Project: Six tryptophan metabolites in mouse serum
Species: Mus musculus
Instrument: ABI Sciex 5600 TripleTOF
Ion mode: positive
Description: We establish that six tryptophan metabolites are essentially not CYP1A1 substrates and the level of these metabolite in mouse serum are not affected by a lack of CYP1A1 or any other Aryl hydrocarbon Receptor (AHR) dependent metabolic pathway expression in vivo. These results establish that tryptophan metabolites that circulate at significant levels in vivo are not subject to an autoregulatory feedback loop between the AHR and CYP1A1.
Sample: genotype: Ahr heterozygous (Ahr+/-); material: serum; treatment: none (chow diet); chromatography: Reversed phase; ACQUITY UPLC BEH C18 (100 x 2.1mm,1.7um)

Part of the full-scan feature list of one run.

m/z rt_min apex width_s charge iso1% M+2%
201.1096 5.05 2.4e2 10 - - -
308.0875 5.05 2.2e2 39 - - -
626.3443 5.05 1.7e2 23 - - -
56.0115 5.05 1.6e2 106 - - -
251.9642 5.05 9.3e1 18 - - -
179.0700 5.05 9.1e1 41 - - -
257.9809 5.10 1.6e3 21 1 21 14
171.1006 5.10 1.1e3 21 - - -
134.0590 5.10 1.0e3 16 1 13 -
408.1797 5.10 8.3e2 10 - - -
153.0902 5.10 7.2e2 18 - - -
232.9768 5.10 7.1e2 21 1 16 -
132.0437 5.10 6.7e2 16 - - -
527.1445 5.10 6.5e2 13 - - -
303.1051 5.10 6.0e2 13 - - -
214.0172 5.10 4.4e2 13 - - -
292.9900 5.10 3.8e2 21 - - -
283.1159 5.10 3.4e2 18 - - -
133.0505 5.10 3.1e2 18 - - -
612.9216 5.10 2.2e2 18 - - -
325.9681 5.10 2.0e2 21 - - -
284.9382 5.10 1.8e2 18 - - -
360.2036 5.10 1.8e2 21 - - -
265.1005 5.10 1.8e2 23 - - -
125.1067 5.14 1.5e3 13 - - -
411.1625 5.14 6.4e2 18 1 36 -
305.1575 5.14 4.7e2 13 - - -
281.0995 5.14 2.6e2 28 - - -
287.0799 5.14 2.5e2 21 - - -
209.1178 5.14 1.7e2 21 - - -
332.0940 5.14 1.6e2 21 - - -
239.0893 5.18 1.4e3 10 - - -
177.0534 5.18 9.4e1 47 - - -
377.1445 5.22 8.0e2 8 - - -
223.1537 5.22 5.1e2 10 - - -
241.1046 5.27 1.5e3 13 - - -
259.1151 5.27 9.4e2 16 - - -
207.0628 5.27 7.6e2 16 - - -
268.2122 5.27 3.3e2 10 - - -
119.0851 5.27 1.9e2 8 - - -
251.0876 5.27 1.3e2 10 - - -
275.1467 5.31 1.5e3 13 - - -
169.0856 5.31 1.2e3 10 - - -
151.0753 5.31 9.0e2 10 - - -
123.0801 5.31 8.6e2 10 - - -
232.1547 5.31 7.9e2 8 - - -
199.0945 5.31 2.3e2 18 - - -
764.4310 5.31 9.1e1 18 - - -
239.0887 5.35 1.1e3 10 - - -
384.3108 5.35 1.6e2 21 - - -
173.0784 5.35 1.6e2 31 - - -
205.0888 5.35 1.1e2 18 - - -
285.1350 5.35 1.0e2 18 - - -
307.5835 5.35 9.7e1 18 - - -
156.9651 5.35 8.8e1 23 - - -
53.8443 5.35 8.7e1 18 - - -
299.0448 5.40 1.2e3 10 - - -
148.0390 5.40 1.4e2 28 - - -
366.1552 5.44 6.9e2 13 - - -
114.0907 5.44 4.7e2 10 - - -
124.9652 5.44 1.8e2 85 - - -
139.0757 5.44 1.5e2 23 - - -
656.3651 5.44 1.5e2 23 - - -
175.0339 5.44 1.4e2 13 - - -
126.9644 5.44 8.3e1 21 - - -
183.1010 5.48 1.2e3 10 - - -
356.2283 5.48 1.0e3 10 - - -
311.1703 5.48 6.8e2 10 - - -
612.3350 5.48 1.9e2 26 - - -
638.3512 5.48 1.8e2 18 - - -
371.1055 5.48 1.8e2 34 - - -
181.0848 5.48 1.5e2 36 - - -
185.1152 5.48 1.4e2 73 - - -
55.9339 5.48 1.1e2 106 - - -
131.9290 5.48 1.1e2 26 - - -
116.0700 5.48 1.0e2 18 - - -
164.9209 5.48 8.9e1 21 - - -
167.1060 5.48 7.6e1 21 - - -
309.2046 5.53 1.9e2 13 - - -
186.9559 5.53 1.8e2 36 - - -
195.9144 5.53 1.3e2 13 - - -
113.1063 5.53 1.1e2 31 - - -
115.9631 5.53 7.5e1 18 - - -
81.9369 5.53 7.3e1 18 - - -
347.1305 5.57 5.7e2 8 - - -
265.1050 5.57 2.0e2 31 - - -
287.1472 5.61 1.5e3 13 - - -
283.1157 5.61 1.2e3 10 - - -
563.2321 5.61 8.1e2 13 - - -
215.1255 5.61 5.3e2 16 - - -
214.0480 5.61 4.8e2 16 - - -
273.1308 5.61 3.8e2 16 - - -
223.0952 5.61 1.5e2 23 - - -
207.1015 5.61 8.5e1 31 - - -
114.9703 5.61 7.6e1 34 - - -
95.0851 5.66 1.4e3 16 - - -
182.0791 5.70 7.6e2 5 - - -
596.3416 5.70 6.2e2 18 - - -
749.4227 5.70 3.2e2 18 - - -
114.0906 5.70 2.8e2 10 - - -
229.1037 5.70 2.6e2 31 - - -
378.1649 5.70 2.6e2 10 - - -
312.2386 5.74 1.4e3 10 - - -
267.1803 5.74 9.6e2 10 - - -
626.3528 5.74 5.2e2 10 - - -
208.9425 5.74 3.9e2 21 - - -
413.2666 5.74 3.3e2 23 - - -
724.4093 5.74 3.2e2 10 - - -
279.0919 5.74 2.1e2 26 - - -
71.9287 5.74 2.0e2 47 - - -
128.9501 5.74 1.9e2 8 - - -
239.0886 5.79 5.2e2 16 - - -
578.2030 5.83 3.6e2 26 - - -
153.0903 5.87 7.7e2 10 - - -
876.4826 5.87 2.9e2 23 - - -
333.1530 5.87 2.5e2 13 - - -
267.1182 5.87 2.1e2 26 - - -
400.2528 5.92 8.9e2 13 - - -
372.2217 5.92 6.7e2 8 - - -
349.1826 5.92 4.2e2 21 - - -
423.2186 5.92 3.6e2 8 - - -
392.2882 5.92 1.9e2 49 - - -
245.0779 5.92 1.2e2 31 - - -
499.2881 5.96 7.8e2 23 - - -
140.0676 5.96 5.9e2 60 - - -
860.4852 5.96 2.2e2 26 - - -
313.1447 5.96 1.9e2 26 - - -
834.4727 5.96 1.4e2 23 - - -
225.1098 6.00 1.0e3 10 - - -
737.4192 6.00 2.1e2 31 - - -
213.1103 6.05 8.8e2 13 - - -
271.1151 6.09 1.6e3 10 - - -
331.1723 6.09 1.5e3 13 - - -
195.0989 6.09 8.3e2 8 - - -
119.0857 6.09 1.5e2 18 - - -
663.3817 6.09 9.4e1 13 - - -
243.1220 6.13 1.2e3 13 - - -
181.0833 6.13 1.2e3 8 - - -
259.1515 6.13 8.0e2 21 - - -
707.4088 6.13 7.8e2 21 - - -
306.1917 6.13 5.7e2 8 - - -
183.1017 6.13 4.6e2 10 - - -
257.1361 6.13 3.9e2 16 - - -
267.1209 6.13 3.3e2 23 - - -
305.0965 6.13 2.6e2 8 - - -
191.0681 6.13 2.5e2 13 - - -
199.0941 6.13 2.1e2 23 - - -
945.5399 6.13 1.8e2 28 - - -
56.0114 6.13 1.4e2 80 - - -
363.2005 6.17 8.9e2 13 - - -
289.1626 6.17 7.5e2 13 - - -
373.1468 6.17 7.0e2 16 - - -
328.2316 6.17 6.2e2 13 - - -
279.1215 6.17 1.1e2 13 - - -
505.2687 6.17 1.0e2 18 - - -
356.2644 6.22 1.5e3 13 1 15 -
253.1046 6.22 1.3e3 8 - - -
197.1160 6.22 1.3e3 13 - - -
556.2520 6.22 9.4e2 13 - - -
179.1063 6.22 7.8e2 10 - - -
215.1264 6.22 5.4e2 10 - - -
848.4786 6.22 2.1e2 21 - - -
161.0957 6.22 1.7e2 75 - - -
475.2918 6.22 1.2e2 28 - - -
495.2403 6.26 1.7e3 10 - - -
285.1302 6.26 1.1e3 16 - - -
444.2791 6.26 8.0e2 10 - - -
245.1377 6.26 6.4e2 18 - - -
467.2455 6.26 4.4e2 10 - - -
370.2432 6.26 4.4e2 8 - - -
325.1849 6.26 3.9e2 13 - - -
434.1912 6.26 3.6e2 18 - - -
309.2021 6.26 2.6e2 16 - - -
193.0833 6.26 2.5e2 13 - - -
369.1485 6.26 2.4e2 18 - - -
516.2616 6.26 2.3e2 18 - - -
513.2681 6.26 2.1e2 34 - - -
261.1313 6.26 2.0e2 52 - - -
738.4205 6.26 1.6e2 16 - - -
483.2881 6.26 1.3e2 21 - - -
72.9367 6.26 1.1e2 75 - - -
399.2524 6.26 8.8e1 16 - - -
229.1048 6.26 6.7e1 18 - - -
443.1858 6.30 7.8e2 8 - - -
211.1438 6.30 7.4e2 13 - - -
393.2084 6.30 2.2e2 34 - - -
610.3558 6.35 8.3e2 16 1 33 -
818.4766 6.35 4.5e2 21 1 63 -
538.8230 6.35 1.9e2 13 - - -
186.1138 6.35 1.4e2 23 - - -
205.0965 6.39 1.6e3 8 - - -
178.0858 6.39 1.2e3 8 - - -
272.0342 6.39 9.2e2 13 - - -
263.0865 6.39 5.8e2 13 - - -
264.1808 6.39 5.7e2 10 - - -
297.1310 6.39 2.3e2 18 - - -
188.0702 6.43 1.5e3 10 1 14 -
125.0954 6.43 1.1e3 10 - - -
299.1461 6.43 9.3e2 10 - - -
232.9854 6.43 6.4e2 23 - - -
